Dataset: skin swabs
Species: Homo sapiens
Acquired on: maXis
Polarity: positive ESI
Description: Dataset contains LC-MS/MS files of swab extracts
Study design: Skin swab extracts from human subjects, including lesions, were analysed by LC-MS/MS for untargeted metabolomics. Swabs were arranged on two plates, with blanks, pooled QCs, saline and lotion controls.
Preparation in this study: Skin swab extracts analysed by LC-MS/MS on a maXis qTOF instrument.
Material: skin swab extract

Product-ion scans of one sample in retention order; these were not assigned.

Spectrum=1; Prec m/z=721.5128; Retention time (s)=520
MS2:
[117.0938] 1
[171.0628] 4
[184.1040] 2
[226.1102] 1
[228.1278] 3
[246.1776] 2
[275.1802] 1
[288.0729] 1
[291.2152] 1
[297.2491] 1
[513.9626] 1
[519.9111] 1
[521.6892] 1
[547.0161] 1
[563.3747] 1
[582.7707] 1
[595.3824] 1
[599.4057] 1
[635.4264] 2
[649.4510] 1
[717.5184] 1
[717.5556] 1
[718.0193] 1
[718.5482] 12
[718.6135] 1
[719.4688] 2
[719.5057] 2
[721.5196] 100
$$$$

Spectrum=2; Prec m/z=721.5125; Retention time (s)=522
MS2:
[228.1207] 3
[331.1816] 2
[717.5665] 11
[718.5510] 39
[719.5464] 15
[721.5215] 100
$$$$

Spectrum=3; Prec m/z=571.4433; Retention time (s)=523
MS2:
[97.0990] 23
[115.1127] 71
[118.1003] 18
[133.0933] 20
[173.1532] 99
[175.1343] 28
[185.1286] 18
[214.1508] 64
[227.2368] 18
[228.1169] 100
[231.1887] 34
[233.1739] 25
[243.1726] 34
[272.6960] 34
[289.2390] 53
[311.2128] 17
[347.2878] 33
[348.2821] 23
[365.2885] 36
[369.2667] 61
[371.2331] 36
[501.3436] 19
[519.4178] 18
[544.3856] 20
[545.3553] 26
[551.4114] 22
[555.4526] 17
[569.4366] 21
$$$$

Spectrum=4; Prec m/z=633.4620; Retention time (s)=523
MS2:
[149.0200] 2
[171.0652] 4
[184.0990] 1
[184.8802] 2
[184.8959] 2
[205.0448] 1
[206.9149] 2
[210.1261] 2
[228.1221] 4
[228.1439] 2
[242.0808] 1
[249.1732] 1
[283.2646] 2
[298.7796] 1
[299.1790] 1
[306.8215] 1
[388.2346] 2
[425.9982] 1
[429.0090] 2
[516.4327] 2
[547.3559] 1
[561.3644] 1
[568.1768] 1
[574.4907] 1
[630.4955] 3
[630.8179] 1
[631.4986] 1
[633.4678] 100
$$$$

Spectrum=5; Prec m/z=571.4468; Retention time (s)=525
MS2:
[81.0303] 8
[101.0943] 6
[115.1120] 16
[117.0915] 6
[137.1351] 4
[157.1200] 6
[173.1526] 12
[175.1392] 6
[214.1543] 6
[228.1209] 10
[231.1914] 10
[233.1728] 5
[272.1928] 5
[311.2914] 4
[329.9621] 5
[366.0464] 4
[368.0377] 4
[388.7623] 4
[429.2790] 5
[430.2813] 4
[445.2897] 4
[504.3083] 4
[541.4110] 4
[553.2877] 4
[555.4205] 4
[559.3724] 4
[569.4391] 6
[571.4512] 100
$$$$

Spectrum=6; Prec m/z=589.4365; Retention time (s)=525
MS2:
[107.9697] 4
[114.1346] 5
[189.1304] 4
[196.0943] 3
[204.1583] 4
[206.1381] 2
[226.0952] 2
[228.1227] 5
[245.2252] 2
[249.1654] 3
[284.8146] 2
[291.2271] 3
[315.2882] 3
[343.3159] 2
[349.2603] 4
[353.3171] 2
[374.2643] 3
[375.1408] 3
[389.2409] 3
[463.2998] 3
[503.3431] 2
[505.1397] 4
[571.4166] 4
[572.4685] 2
[586.4117] 4
[587.4046] 2
[587.5461] 13
[589.4450] 100
$$$$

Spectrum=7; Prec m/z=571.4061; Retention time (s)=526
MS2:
[83.0605] 45
[101.1005] 29
[105.0415] 32
[116.1113] 33
[137.1361] 45
[173.1552] 47
[228.1151] 100
[243.1758] 30
[290.2500] 32
[311.3167] 39
[313.1947] 25
[323.0439] 31
[323.2579] 31
[363.2571] 33
[365.2198] 42
[374.7535] 33
[380.0932] 35
[403.9859] 25
[429.2932] 29
[442.3244] 34
[454.9653] 37
[465.1487] 35
[503.3503] 33
[562.3929] 25
[567.3461] 26
[569.3286] 32
[569.4313] 32
[569.4669] 25
$$$$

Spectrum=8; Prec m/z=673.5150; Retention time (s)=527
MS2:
[191.1262] 2
[199.0929] 2
[228.1129] 3
[281.9521] 3
[293.2227] 4
[300.6986] 2
[304.8194] 2
[305.9881] 2
[389.2714] 4
[390.2069] 2
[438.2820] 2
[441.2983] 3
[494.3545] 2
[513.3007] 2
[529.3990] 2
[531.3775] 2
[583.5190] 2
[613.9313] 2
[634.4185] 3
[638.8477] 2
[656.5225] 2
[657.0454] 2
[663.4860] 1
[670.4276] 2
[671.4626] 2
[671.5691] 2
[671.9323] 5
[673.5186] 100
$$$$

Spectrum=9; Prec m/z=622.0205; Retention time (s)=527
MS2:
[114.0625] 84
[117.0932] 82
[128.1393] 80
[162.1410] 79
[225.9622] 46
[228.1147] 94
[244.9237] 55
[249.7810] 58
[275.1375] 45
[279.1758] 51
[281.2125] 72
[295.2722] 64
[307.1637] 61
[309.9446] 47
[351.9673] 82
[395.9525] 66
[412.9913] 50
[415.1167] 51
[415.2236] 43
[429.0809] 100
[475.9896] 71
[477.9801] 58
[539.9786] 58
[540.0085] 52
[540.0652] 50
[607.5974] 42
[620.2911] 58
[620.3985] 58
$$$$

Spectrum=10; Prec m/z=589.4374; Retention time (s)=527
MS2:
[87.0813] 6
[89.9915] 5
[100.1185] 4
[113.0428] 5
[117.0862] 5
[145.0820] 4
[147.1010] 6
[165.9162] 4
[171.0581] 6
[191.1297] 8
[198.8559] 3
[206.1432] 5
[257.2448] 6
[259.2235] 3
[271.2487] 5
[327.9989] 5
[338.1046] 4
[353.3177] 4
[368.3460] 4
[381.3334] 5
[383.3354] 3
[383.9851] 3
[471.2490] 4
[473.3045] 3
[504.3456] 3
[586.5595] 6
[587.5412] 33
[589.4415] 100
$$$$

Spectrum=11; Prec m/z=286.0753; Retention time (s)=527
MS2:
[109.0986] 12
[113.0985] 12
[228.0933] 10
[228.1180] 100
[229.1211] 26
[230.1214] 12
[243.8928] 7
[257.2418] 12
[267.2227] 7
[284.1321] 8
[284.2159] 19
[284.2893] 18
[284.3285] 17
$$$$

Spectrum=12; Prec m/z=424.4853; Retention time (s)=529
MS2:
[157.0803] 3
[210.1511] 3
[228.1222] 6
[229.1455] 3
[256.1095] 4
[282.3158] 2
[284.3281] 10
[286.3291] 3
[295.2181] 3
[361.2210] 3
[369.8210] 3
[406.0106] 3
[408.2726] 1
[424.4856] 100
$$$$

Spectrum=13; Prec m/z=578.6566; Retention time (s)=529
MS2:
[80.9522] 4
[124.0775] 6
[159.0393] 7
[164.0823] 5
[224.9861] 5
[228.1115] 5
[258.9767] 3
[271.2603] 3
[275.9834] 4
[277.1965] 3
[281.2978] 5
[282.2752] 7
[296.3197] 5
[326.3698] 4
[327.3727] 5
[347.9707] 5
[401.9932] 3
[410.0807] 3
[495.9819] 3
[509.2957] 3
[560.0024] 3
[561.1488] 3
[564.0573] 3
[575.1029] 3
[575.4705] 3
[576.3881] 8
[576.8804] 7
[578.6561] 100
$$$$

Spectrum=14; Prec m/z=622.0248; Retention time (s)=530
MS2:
[131.1058] 12
[222.1440] 9
[225.9314] 10
[228.1165] 29
[236.2413] 11
[246.9868] 6
[274.9288] 7
[282.2782] 13
[285.2778] 10
[289.9316] 7
[318.9569] 7
[331.9349] 9
[347.2098] 11
[351.1654] 6
[351.9585] 6
[353.1402] 11
[402.2541] 7
[413.9694] 9
[423.1230] 10
[468.2784] 12
[504.1482] 7
[537.8433] 7
[538.5231] 10
[540.0291] 10
[559.5258] 8
[619.4429] 12
[620.4343] 6
[622.0290] 100
$$$$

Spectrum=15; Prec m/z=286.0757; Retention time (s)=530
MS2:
[80.9485] 6
[124.9754] 6
[196.0153] 7
[226.0589] 7
[228.1182] 100
[228.1492] 4
[229.1289] 5
[229.9710] 4
[230.1280] 6
[230.7911] 6
[243.8765] 11
[264.8800] 8
[270.0407] 6
[284.2912] 6
[284.3320] 13
$$$$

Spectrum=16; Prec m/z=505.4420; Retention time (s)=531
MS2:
[98.1083] 45
[98.9803] 25
[111.1164] 27
[135.0987] 29
[141.1719] 33
[197.0408] 19
[228.1179] 85
[233.1593] 39
[251.1933] 24
[255.2714] 91
[256.2713] 26
[260.0535] 15
[313.3047] 86
[357.1860] 15
[367.3615] 16
[429.4621] 20
[433.9984] 14
[447.3892] 27
[467.2993] 13
[505.4440] 100
$$$$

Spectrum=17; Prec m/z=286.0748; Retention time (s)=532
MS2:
[80.9434] 5
[124.0876] 7
[148.0898] 11
[158.9591] 4
[228.1187] 100
[235.2024] 7
[284.2975] 16
[284.3341] 25
[286.0759] 7
$$$$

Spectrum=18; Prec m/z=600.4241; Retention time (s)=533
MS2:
[81.0313] 28
[97.1015] 23
[115.1109] 48
[116.1170] 15
[117.0887] 18
[139.0712] 11
[157.1213] 12
[173.1535] 100
[174.1550] 20
[184.8839] 10
[185.1284] 10
[214.1564] 23
[228.1211] 78
[231.1938] 21
[233.1743] 24
[243.1733] 11
[272.1947] 17
[291.2436] 12
[301.7316] 11
[311.2160] 18
[347.2753] 14
[369.2689] 11
[371.2402] 17
[429.2849] 22
[431.2865] 9
[485.3501] 29
[543.3922] 10
[598.3857] 10
$$$$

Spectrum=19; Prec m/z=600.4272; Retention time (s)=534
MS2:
[81.0362] 21
[115.1117] 60
[117.0899] 42
[117.1117] 13
[165.9859] 15
[173.1534] 43
[174.1655] 13
[175.1349] 21
[190.0171] 11
[228.1210] 100
[230.0550] 15
[231.1936] 27
[233.1749] 17
[233.2137] 12
[243.1779] 20
[244.1842] 19
[255.1516] 11
[269.1638] 12
[272.6975] 18
[291.2168] 16
[328.9301] 12
[329.0096] 11
[357.2145] 11
[429.2798] 11
[433.2542] 26
[487.3365] 11
[543.3822] 21
[598.3923] 11
$$$$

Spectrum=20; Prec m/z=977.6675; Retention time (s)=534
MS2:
[227.2020] 21
[228.1205] 22
[255.1621] 10
[389.2435] 10
[458.4629] 9
[474.3106] 11
[554.5877] 9
[569.8309] 12
[613.1581] 9
[637.3022] 11
[641.3057] 15
[686.9426] 9
[734.0541] 15
[757.5063] 10
[803.6164] 7
[807.3968] 9
[807.5443] 10
[816.6472] 12
[819.6063] 8
[823.5934] 7
[932.4235] 8
[933.0283] 17
[973.6411] 11
[973.7236] 11
[974.6617] 12
[975.0675] 15
[975.6797] 17
[977.6766] 100
$$$$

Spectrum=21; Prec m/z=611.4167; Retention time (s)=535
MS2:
[101.0717] 2
[115.1126] 10
[123.1148] 2
[147.1001] 2
[159.1376] 2
[173.1567] 2
[214.1561] 2
[228.1194] 10
[231.1948] 2
[232.1989] 2
[254.1409] 3
[267.1709] 3
[329.2381] 2
[359.2554] 2
[382.4388] 2
[403.8546] 2
[406.0292] 2
[469.3214] 2
[523.9263] 2
[550.6320] 2
[551.6257] 3
[553.3458] 2
[575.0981] 2
[592.0503] 2
[601.4276] 2
[608.9330] 9
[609.3430] 3
[611.4214] 100
$$$$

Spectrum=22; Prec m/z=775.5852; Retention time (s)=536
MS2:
[141.1611] 3
[173.1508] 5
[175.1406] 3
[228.1189] 12
[285.8716] 3
[296.0488] 3
[355.0829] 3
[388.1273] 2
[404.1337] 2
[441.3437] 2
[549.2398] 3
[559.3687] 2
[561.9831] 2
[563.4116] 3
[571.0314] 3
[607.0996] 2
[611.4144] 2
[646.9197] 4
[701.4789] 2
[707.4670] 2
[709.4751] 4
[771.7653] 2
[772.5321] 3
[772.6569] 3
[773.5097] 3
[773.6564] 3
[773.9793] 3
[775.5894] 100
$$$$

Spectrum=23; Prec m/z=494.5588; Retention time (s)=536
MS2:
[127.1077] 3
[164.9210] 4
[215.2354] 3
[228.1325] 6
[229.1283] 3
[229.1640] 4
[242.2782] 6
[250.8977] 3
[288.0685] 3
[288.1575] 2
[289.2424] 4
[298.3449] 12
[318.7933] 3
[328.0400] 3
[337.2264] 3
[347.2937] 3
[365.1587] 4
[366.2467] 4
[378.9728] 3
[391.2784] 3
[455.3257] 3
[459.8087] 4
[471.7909] 4
[477.3141] 4
[478.2947] 5
[489.8078] 4
[492.3907] 2
[494.5634] 100
$$$$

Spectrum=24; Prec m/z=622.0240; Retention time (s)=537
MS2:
[145.1233] 6
[167.0176] 10
[212.0007] 6
[212.9275] 6
[226.9130] 6
[227.9527] 8
[228.1137] 12
[229.1264] 16
[250.9052] 7
[267.9740] 5
[268.9206] 6
[286.0758] 6
[294.1319] 7
[306.9531] 6
[311.3348] 6
[332.9434] 10
[373.8965] 7
[391.9947] 7
[418.9638] 6
[441.2845] 8
[475.9905] 5
[540.0058] 5
[559.0164] 6
[618.4370] 7
[618.9289] 5
[619.4104] 7
[620.4060] 10
[622.0238] 100
$$$$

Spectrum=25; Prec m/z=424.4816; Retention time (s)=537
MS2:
[90.9798] 4
[147.0993] 5
[149.1313] 5
[191.0742] 3
[198.9953] 4
[228.1178] 16
[254.8207] 2
[255.0510] 4
[284.3330] 3
[297.1097] 4
[329.1577] 4
[346.0319] 6
[366.2522] 3
[382.7817] 1
[382.9751] 5
[424.4828] 100
$$$$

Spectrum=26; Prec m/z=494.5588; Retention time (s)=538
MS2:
[123.1161] 5
[129.0885] 4
[228.1169] 8
[230.1182] 3
[242.2820] 3
[268.3127] 3
[273.7917] 3
[286.0898] 2
[288.0757] 11
[288.8249] 2
[289.0716] 4
[291.9990] 2
[319.8059] 4
[325.1673] 4
[341.0822] 3
[355.1561] 3
[365.1732] 3
[377.7856] 3
[381.8172] 4
[428.9572] 3
[433.2996] 3
[453.7028] 3
[453.7835] 6
[458.1752] 2
[475.3986] 3
[489.7842] 2
[492.5399] 2
[494.5644] 100
$$$$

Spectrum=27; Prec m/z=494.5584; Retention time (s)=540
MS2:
[117.0922] 6
[179.1175] 4
[201.8618] 3
[219.2244] 4
[223.1098] 3
[228.1226] 17
[229.8277] 5
[231.0175] 2
[242.2758] 5
[246.7961] 5
[255.2493] 4
[271.3217] 4
[273.7972] 5
[283.2649] 4
[287.0812] 4
[288.0738] 10
[289.0664] 3
[316.0269] 3
[318.8037] 3
[336.1282] 3
[369.1162] 2
[408.7914] 3
[448.3556] 4
[475.4021] 2
[477.7214] 2
[479.4058] 3
[489.8026] 2
[494.5642] 100
$$$$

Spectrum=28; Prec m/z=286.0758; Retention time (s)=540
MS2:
[80.9473] 20
[101.0718] 7
[169.1164] 12
[192.9950] 12
[210.1536] 10
[223.1441] 7
[228.1178] 100
[228.1616] 10
[243.1247] 9
[266.2029] 7
[284.3300] 25
$$$$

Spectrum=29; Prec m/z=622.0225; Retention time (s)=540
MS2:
[103.1177] 7
[133.0861] 5
[186.9681] 6
[187.9751] 5
[228.1199] 19
[229.1222] 7
[229.9361] 6
[232.2055] 5
[233.9223] 4
[245.9881] 5
[267.2135] 4
[269.9982] 5
[288.9302] 4
[289.9422] 8
[291.1634] 7
[332.9313] 4
[359.2067] 6
[379.9660] 5
[417.9458] 6
[475.9962] 5
[504.1803] 4
[540.0027] 19
[541.0067] 8
[602.0250] 4
[603.2937] 5
[604.4576] 8
[619.4459] 5
[622.0280] 100
$$$$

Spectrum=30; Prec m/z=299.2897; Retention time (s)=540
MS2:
[117.0943] 9
[159.1443] 10
[165.0362] 7
[197.0961] 6
[201.1795] 6
[229.1169] 10
[253.1867] 8
[257.2463] 100
[258.2480] 32
[260.0412] 5
[270.1761] 5
$$$$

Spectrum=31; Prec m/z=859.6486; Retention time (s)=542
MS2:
[99.0776] 15
[117.0905] 15
[160.9770] 14
[175.1461] 17
[219.1774] 16
[228.1191] 30
[261.2158] 40
[261.2712] 15
[262.2297] 35
[283.2598] 14
[302.2469] 13
[309.2252] 18
[310.2107] 23
[319.2630] 100
[320.2593] 26
[359.2838] 13
[435.3440] 21
[457.3355] 13
[493.3852] 15
[494.3867] 18
[517.3522] 15
[609.4601] 18
[781.3833] 14
[795.5427] 15
[801.5734] 41
[801.6264] 13
[802.5789] 19
[859.6435] 27
$$$$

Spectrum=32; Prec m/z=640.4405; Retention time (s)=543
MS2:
[117.0927] 2
[160.9756] 2
[162.0425] 5
[168.1495] 3
[173.1535] 7
[174.1525] 3
[185.1492] 2
[214.1526] 6
[228.1203] 5
[231.1920] 2
[272.1961] 4
[281.2442] 5
[282.2539] 2
[283.1331] 4
[316.7817] 3
[347.2821] 2
[360.2508] 3
[369.2503] 3
[371.2489] 2
[422.9464] 2
[441.9185] 2
[485.3280] 2
[487.3241] 3
[545.3581] 2
[625.5987] 2
[630.4710] 2
[638.4785] 3
[640.4442] 100
$$$$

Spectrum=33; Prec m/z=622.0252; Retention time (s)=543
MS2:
[115.1140] 6
[117.0916] 5
[127.1511] 8
[173.1492] 11
[174.1336] 6
[175.1342] 11
[212.9778] 5
[228.1171] 18
[229.9629] 6
[247.1677] 6
[248.9754] 6
[249.1705] 6
[258.1385] 6
[324.2831] 7
[349.9721] 6
[377.9813] 6
[390.3399] 6
[415.2901] 5
[539.9977] 9
[545.5239] 8
[586.6034] 8
[618.4374] 5
[618.9282] 7
[619.3969] 10
[619.4479] 7
[619.5397] 9
[619.9272] 8
[622.0294] 100
$$$$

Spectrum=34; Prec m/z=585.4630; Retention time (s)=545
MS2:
[179.9359] 4
[201.8818] 4
[206.1366] 8
[228.1220] 11
[253.9822] 7
[261.2014] 6
[279.9887] 6
[282.2401] 6
[282.2772] 8
[283.2795] 4
[286.0790] 9
[375.2010] 6
[385.1121] 4
[392.2828] 4
[409.2247] 4
[460.1923] 3
[467.9695] 5
[527.9799] 1
[528.5904] 2
[543.9495] 5
[562.3678] 6
[582.3824] 6
[583.2316] 4
[583.4535] 9
[583.4913] 6
[583.6249] 4
[585.4674] 100
$$$$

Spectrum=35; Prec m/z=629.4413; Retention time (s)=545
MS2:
[81.0305] 58
[101.0959] 30
[115.1163] 88
[117.0923] 57
[173.1323] 25
[173.1548] 100
[185.0404] 30
[185.1397] 29
[193.1401] 21
[228.1179] 67
[231.1922] 90
[232.1972] 46
[243.1674] 32
[309.2206] 22
[311.2197] 27
[344.0422] 26
[347.2838] 28
[348.2777] 21
[359.7569] 21
[369.2605] 23
[371.2420] 25
[421.1564] 23
[429.2822] 43
[487.3455] 25
[503.3626] 35
[619.4471] 25
[626.4430] 24
[627.4912] 36
$$$$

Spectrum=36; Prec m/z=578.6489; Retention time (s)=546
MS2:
[86.1013] 33
[198.8625] 26
[228.1244] 58
[265.0359] 41
[281.3024] 44
[283.2827] 45
[284.3364] 36
[295.2735] 54
[297.2805] 62
[301.1681] 36
[310.3121] 100
[323.3235] 42
[324.2885] 76
[328.2682] 34
[371.0464] 75
[372.1633] 44
[375.0927] 43
[487.7290] 32
[512.3525] 29
[536.5341] 29
[537.0198] 42
[542.3196] 38
[562.6355] 31
[576.3191] 27
[576.3848] 35
[576.4352] 26
[576.5076] 35
[576.8746] 35
$$$$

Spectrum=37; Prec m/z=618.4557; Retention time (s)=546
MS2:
[115.1113] 54
[117.0911] 47
[117.1201] 32
[118.0973] 26
[173.1305] 32
[173.1566] 100
[175.1346] 79
[228.1181] 35
[231.1309] 20
[231.1947] 54
[233.1736] 25
[244.9564] 20
[272.9546] 20
[283.2574] 21
[291.2108] 22
[341.9996] 28
[349.2565] 19
[350.2822] 21
[351.7764] 19
[365.1921] 22
[407.2991] 41
[415.1306] 20
[477.9826] 23
[485.1613] 19
[559.5167] 52
[615.5693] 26
[616.3929] 29
[616.5058] 25
$$$$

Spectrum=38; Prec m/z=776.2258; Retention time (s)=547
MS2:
[207.0279] 29
[223.0600] 20
[225.0411] 24
[225.0693] 11
[266.9938] 28
[281.0503] 48
[285.0105] 15
[297.0826] 14
[299.0598] 28
[300.0586] 16
[339.0376] 9
[341.0148] 33
[342.0090] 23
[343.0173] 10
[355.0709] 100
[356.0751] 10
[357.0669] 9
[359.0283] 15
[371.0984] 77
[372.1012] 17
[416.0367] 9
[429.0831] 21
[445.1192] 27
[446.1302] 10
[503.1068] 18
[504.1082] 13
[505.1097] 9
[776.2370] 13
$$$$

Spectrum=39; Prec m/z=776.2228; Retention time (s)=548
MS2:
[223.0649] 38
[223.1498] 19
[225.0457] 18
[227.2043] 25
[228.1208] 53
[229.1251] 21
[266.0269] 26
[281.0507] 76
[282.0462] 17
[297.0799] 29
[299.0645] 17
[326.9531] 18
[342.0271] 16
[355.0688] 100
[366.0071] 16
[371.1058] 39
[372.0930] 19
[377.3803] 17
[426.8110] 16
[445.1146] 32
[463.1323] 16
[524.9214] 16
[687.7072] 23
[720.8233] 18
[772.6061] 17
[773.6010] 26
[774.5629] 17
[776.2333] 46
$$$$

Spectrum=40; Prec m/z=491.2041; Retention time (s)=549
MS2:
[80.9484] 13
[167.9214] 15
[187.8795] 17
[227.0965] 12
[228.1186] 98
[229.1181] 12
[231.8502] 13
[286.0793] 100
[287.0786] 9
[288.0774] 30
[298.3493] 10
[318.7965] 12
[363.7899] 8
[366.3649] 13
[374.8967] 10
[403.1500] 17
[412.1769] 6
[451.8732] 16
[456.1413] 13
[466.9842] 6
[470.2999] 13
[489.2907] 12
[489.4016] 5
$$$$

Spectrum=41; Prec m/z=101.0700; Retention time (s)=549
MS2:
[100.0704] 14
[101.0709] 100
$$$$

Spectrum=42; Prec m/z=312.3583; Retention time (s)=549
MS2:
[82.9457] 2
[139.1110] 3
[207.9539] 4
[224.1239] 3
[228.1233] 11
[237.2056] 3
[310.2471] 1
[310.3141] 6
[312.3611] 100
$$$$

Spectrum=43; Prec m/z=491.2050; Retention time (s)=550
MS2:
[98.9869] 19
[222.0829] 5
[228.1190] 100
[228.1483] 14
[229.1243] 10
[270.3159] 16
[286.0786] 37
[287.0793] 7
[288.0637] 11
[288.0859] 9
[298.9040] 9
[313.1010] 8
[320.0921] 11
[323.0395] 7
[343.2209] 9
[367.7976] 6
[380.0110] 9
[398.9763] 7
[411.9895] 9
[432.4008] 8
[435.3840] 7
[448.9766] 10
[451.7895] 5
[462.9645] 6
[473.3732] 5
[488.3860] 10
[488.4767] 5
[491.2100] 7
$$$$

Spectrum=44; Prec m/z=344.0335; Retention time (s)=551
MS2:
[226.0989] 17
[228.1171] 100
[228.2013] 15
[228.9031] 5
[231.0246] 12
[269.2271] 19
[283.9024] 15
[324.3262] 6
[342.2465] 9
[342.3981] 11
$$$$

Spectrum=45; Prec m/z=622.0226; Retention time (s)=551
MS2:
[207.1352] 56
[225.8780] 47
[227.1945] 64
[229.1142] 45
[249.8957] 75
[270.1147] 69
[282.2788] 81
[313.3043] 51
[349.9743] 64
[351.9717] 48
[352.9373] 63
[375.0274] 53
[384.1880] 46
[413.9414] 54
[414.1040] 48
[414.9348] 49
[484.3130] 59
[540.0054] 59
[554.4313] 50
[555.8427] 56
[558.0165] 72
[559.5253] 55
[585.1613] 51
[586.2548] 51
[618.4279] 67
[619.4357] 100
[619.4708] 85
[620.4767] 73
$$$$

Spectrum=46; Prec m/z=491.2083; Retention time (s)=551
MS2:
[228.1198] 100
[229.1178] 8
[268.2996] 8
[286.0800] 43
[287.0895] 6
[288.0768] 11
[318.7901] 10
[324.9597] 8
[406.7918] 6
[423.3665] 8
[448.9912] 6
[465.7903] 9
[471.7872] 7
[488.9979] 6
[489.3158] 13
$$$$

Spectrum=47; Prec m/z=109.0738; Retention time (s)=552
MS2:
[109.0745] 100
$$$$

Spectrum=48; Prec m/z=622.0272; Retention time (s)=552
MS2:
[103.0780] 7
[113.1342] 12
[141.1598] 11
[175.1372] 7
[196.0298] 7
[225.9297] 8
[227.1950] 6
[228.1296] 8
[231.1979] 8
[256.2726] 6
[292.2191] 6
[309.9554] 7
[313.3127] 19
[331.9568] 8
[349.9720] 6
[372.9478] 6
[381.9851] 9
[396.9623] 6
[417.9809] 8
[455.9865] 7
[475.9960] 12
[479.0328] 10
[540.0238] 7
[551.0164] 8
[558.0179] 13
[619.4302] 21
[620.4973] 7
[622.0264] 100
$$$$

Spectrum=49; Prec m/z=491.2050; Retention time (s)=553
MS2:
[98.9834] 6
[117.9571] 8
[174.9869] 5
[198.8340] 7
[228.1196] 100
[229.1209] 12
[240.8709] 7
[270.3054] 7
[286.0799] 69
[287.0845] 4
[288.0767] 19
[289.0822] 7
[289.7896] 6
[316.7928] 4
[346.0475] 5
[365.2401] 7
[415.2591] 5
[440.9803] 7
[449.8409] 7
[450.9816] 4
[453.1682] 7
[471.4469] 6
[487.8041] 7
$$$$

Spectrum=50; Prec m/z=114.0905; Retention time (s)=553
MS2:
[113.0677] 12
[114.0570] 14
[114.0913] 100
$$$$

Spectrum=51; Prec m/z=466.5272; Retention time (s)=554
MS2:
[100.9938] 5
[169.1799] 6
[185.9656] 5
[215.2596] 10
[224.0638] 6
[226.0983] 6
[270.3101] 8
[296.3363] 5
[298.0356] 5
[298.3499] 3
[322.0180] 5
[342.2521] 4
[451.0060] 5
[458.8856] 4
[466.5341] 100
$$$$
